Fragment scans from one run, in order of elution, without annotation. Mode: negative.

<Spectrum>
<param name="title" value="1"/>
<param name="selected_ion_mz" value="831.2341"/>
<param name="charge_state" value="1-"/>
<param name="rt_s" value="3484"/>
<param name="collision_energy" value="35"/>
<ms2>
<Peak mz="789.1993" ab="1.000"/>
<Peak mz="656.4084" ab="0.035"/>
</ms2>
</Spectrum>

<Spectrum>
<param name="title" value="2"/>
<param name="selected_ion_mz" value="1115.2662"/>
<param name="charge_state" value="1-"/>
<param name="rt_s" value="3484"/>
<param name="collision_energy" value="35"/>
<ms2>
<Peak mz="1027.1862" ab="1.000"/>
<Peak mz="1071.0507" ab="0.152"/>
<Peak mz="1070.4069" ab="0.056"/>
<Peak mz="1026.4978" ab="0.054"/>
<Peak mz="1028.9850" ab="0.041"/>
</ms2>
</Spectrum>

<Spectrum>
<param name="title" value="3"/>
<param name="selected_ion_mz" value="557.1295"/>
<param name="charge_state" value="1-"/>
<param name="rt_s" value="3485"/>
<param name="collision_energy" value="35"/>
<ms2>
<Peak mz="513.0933" ab="1.000"/>
<Peak mz="471.2384" ab="0.035"/>
</ms2>
</Spectrum>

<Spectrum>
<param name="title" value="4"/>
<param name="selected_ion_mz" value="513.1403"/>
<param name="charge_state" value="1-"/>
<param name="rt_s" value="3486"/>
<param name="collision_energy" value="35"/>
<ms2>
<Peak mz="349.0841" ab="1.000"/>
<Peak mz="163.0448" ab="0.447"/>
<Peak mz="469.1922" ab="0.328"/>
<Peak mz="325.1226" ab="0.062"/>
<Peak mz="367.0274" ab="0.035"/>
</ms2>
</Spectrum>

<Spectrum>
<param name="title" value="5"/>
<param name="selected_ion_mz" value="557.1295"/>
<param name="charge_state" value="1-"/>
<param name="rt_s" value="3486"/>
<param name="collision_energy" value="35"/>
<ms2>
<Peak mz="513.0671" ab="1.000"/>
<Peak mz="514.2499" ab="0.065"/>
</ms2>
</Spectrum>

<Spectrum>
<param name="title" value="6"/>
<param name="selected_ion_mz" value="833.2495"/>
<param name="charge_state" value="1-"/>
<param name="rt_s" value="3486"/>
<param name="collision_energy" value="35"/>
<ms2>
<Peak mz="789.2964" ab="1.000"/>
<Peak mz="788.5402" ab="0.129"/>
</ms2>
</Spectrum>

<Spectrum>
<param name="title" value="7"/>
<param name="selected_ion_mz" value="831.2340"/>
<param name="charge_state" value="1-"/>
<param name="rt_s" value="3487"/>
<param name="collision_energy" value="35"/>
<ms2>
<Peak mz="787.2228" ab="1.000"/>
<Peak mz="813.4064" ab="0.153"/>
<Peak mz="655.4681" ab="0.144"/>
<Peak mz="799.0690" ab="0.058"/>
<Peak mz="637.4213" ab="0.053"/>
<Peak mz="654.3839" ab="0.051"/>
<Peak mz="587.4244" ab="0.049"/>
<Peak mz="491.4194" ab="0.049"/>
<Peak mz="801.4127" ab="0.038"/>
</ms2>
</Spectrum>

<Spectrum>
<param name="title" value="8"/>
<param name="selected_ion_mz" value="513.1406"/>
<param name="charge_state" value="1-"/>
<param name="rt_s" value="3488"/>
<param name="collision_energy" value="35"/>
<ms2>
<Peak mz="349.1494" ab="1.000"/>
<Peak mz="469.2384" ab="0.468"/>
<Peak mz="163.0864" ab="0.385"/>
<Peak mz="325.2341" ab="0.058"/>
</ms2>
</Spectrum>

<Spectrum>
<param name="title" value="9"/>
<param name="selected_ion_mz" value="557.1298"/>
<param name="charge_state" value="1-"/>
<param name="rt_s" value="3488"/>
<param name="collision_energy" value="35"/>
<ms2>
<Peak mz="513.0691" ab="1.000"/>
<Peak mz="514.0802" ab="0.163"/>
</ms2>
</Spectrum>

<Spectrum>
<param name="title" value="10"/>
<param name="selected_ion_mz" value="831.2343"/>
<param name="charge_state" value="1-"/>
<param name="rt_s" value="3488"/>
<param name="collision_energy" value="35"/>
<ms2>
<Peak mz="787.1640" ab="1.000"/>
<Peak mz="812.9695" ab="0.179"/>
<Peak mz="655.3832" ab="0.119"/>
<Peak mz="654.6880" ab="0.066"/>
<Peak mz="808.7687" ab="0.061"/>
<Peak mz="801.2068" ab="0.040"/>
</ms2>
</Spectrum>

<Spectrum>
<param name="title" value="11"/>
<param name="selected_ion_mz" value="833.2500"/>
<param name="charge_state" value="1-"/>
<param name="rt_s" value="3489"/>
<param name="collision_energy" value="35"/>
<ms2>
<Peak mz="790.3685" ab="1.000"/>
<Peak mz="789.6865" ab="0.429"/>
<Peak mz="721.4300" ab="0.057"/>
</ms2>
</Spectrum>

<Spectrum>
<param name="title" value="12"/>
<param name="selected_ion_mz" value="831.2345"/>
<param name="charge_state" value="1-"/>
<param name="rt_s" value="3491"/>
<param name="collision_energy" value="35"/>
<ms2>
<Peak mz="787.2110" ab="1.000"/>
<Peak mz="813.4848" ab="0.214"/>
<Peak mz="801.2842" ab="0.178"/>
<Peak mz="812.8084" ab="0.124"/>
<Peak mz="809.0790" ab="0.079"/>
<Peak mz="655.5349" ab="0.076"/>
<Peak mz="607.3492" ab="0.059"/>
<Peak mz="771.1836" ab="0.044"/>
<Peak mz="651.7308" ab="0.037"/>
<Peak mz="769.5193" ab="0.034"/>
<Peak mz="789.6120" ab="0.032"/>
<Peak mz="695.0416" ab="0.030"/>
</ms2>
</Spectrum>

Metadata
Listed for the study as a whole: Petroselinum crispum, blank sample
Mass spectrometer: LTQ-FT (Thermo Fisher Scientific)
Sample: treatment: greenhouse grown, 34S labeled; cultivar: Paramount; tissue: shoot; organism: Petroselinum crispum
Data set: LC-MS analysis of parsley
Repository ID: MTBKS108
